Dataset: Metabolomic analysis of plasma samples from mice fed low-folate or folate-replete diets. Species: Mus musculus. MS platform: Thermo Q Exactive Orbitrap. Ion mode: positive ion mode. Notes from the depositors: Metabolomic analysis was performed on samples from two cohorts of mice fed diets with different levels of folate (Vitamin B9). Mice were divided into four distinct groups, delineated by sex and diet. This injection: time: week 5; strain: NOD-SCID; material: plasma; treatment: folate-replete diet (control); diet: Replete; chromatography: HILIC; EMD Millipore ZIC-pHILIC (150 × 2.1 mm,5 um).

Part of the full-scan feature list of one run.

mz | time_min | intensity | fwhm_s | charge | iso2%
733.885 | 11.46 | 5.8e5 | 7 | - | -
755.796 | 11.48 | 5.3e5 | 6 | - | -
755.577 | 11.48 | 4.8e5 | 8 | - | -
242.642 | 11.50 | 3.5e5 | 15 | - | -
847.284 | 11.50 | 3.0e5 | 8 | - | -
221.150 | 11.52 | 6.1e5 | 13 | - | -
755.635 | 11.52 | 4.3e5 | 8 | - | -
798.587 | 11.54 | 3.1e5 | 8 | - | -
714.521 | 11.54 | 2.1e5 | 8 | - | -
100.076 | 11.54 | 1.9e5 | 509 | - | -
449.077 | 11.56 | 5.3e5 | 11 | - | -
430.099 | 11.56 | 4.4e5 | 10 | - | -
782.012 | 11.56 | 2.9e5 | 10 | - | -
212.105 | 11.56 | 2.8e5 | 19 | - | -
431.102 | 11.56 | 2.7e5 | 6 | - | -
744.584 | 11.56 | 2.6e5 | 10 | - | -
135.107 | 11.56 | 1.8e5 | 21 | - | -
798.872 | 11.60 | 3.6e5 | 12 | - | -
277.103 | 11.62 | 4.9e5 | 10 | - | -
370.073 | 11.64 | 5.9e5 | 11 | - | -
735.747 | 11.66 | 4.5e5 | 11 | - | -
844.794 | 11.66 | 2.3e5 | 11 | - | -
876.187 | 11.68 | 1.9e5 | 10 | - | -
813.683 | 11.70 | 2.1e5 | 12 | - | -
756.333 | 11.70 | 2.0e5 | 16 | - | -
121.966 | 11.74 | 1.5e5 | 21 | - | -
136.022 | 11.76 | 2.1e5 | 507 | - | -
83.060 | 11.78 | 2.5e5 | 131 | - | -
290.087 | 11.78 | 2.1e5 | 50 | - | -
138.055 | 11.80 | 3.5e5 | 71 | - | -
262.140 | 11.82 | 2.9e5 | 20 | - | -
755.607 | 11.84 | 4.6e5 | 8 | - | -
391.960 | 11.86 | 1.3e5 | 25 | - | -
144.066 | 11.86 | 1.1e5 | 11 | - | -
744.535 | 11.88 | 2.9e5 | 8 | - | -
776.508 | 11.92 | 3.1e5 | 13 | - | -
798.982 | 11.92 | 1.8e5 | 8 | - | -
744.439 | 11.92 | 1.4e5 | 8 | - | -
123.040 | 11.94 | 2.9e5 | 393 | - | -
201.984 | 11.94 | 2.9e5 | 11 | - | -
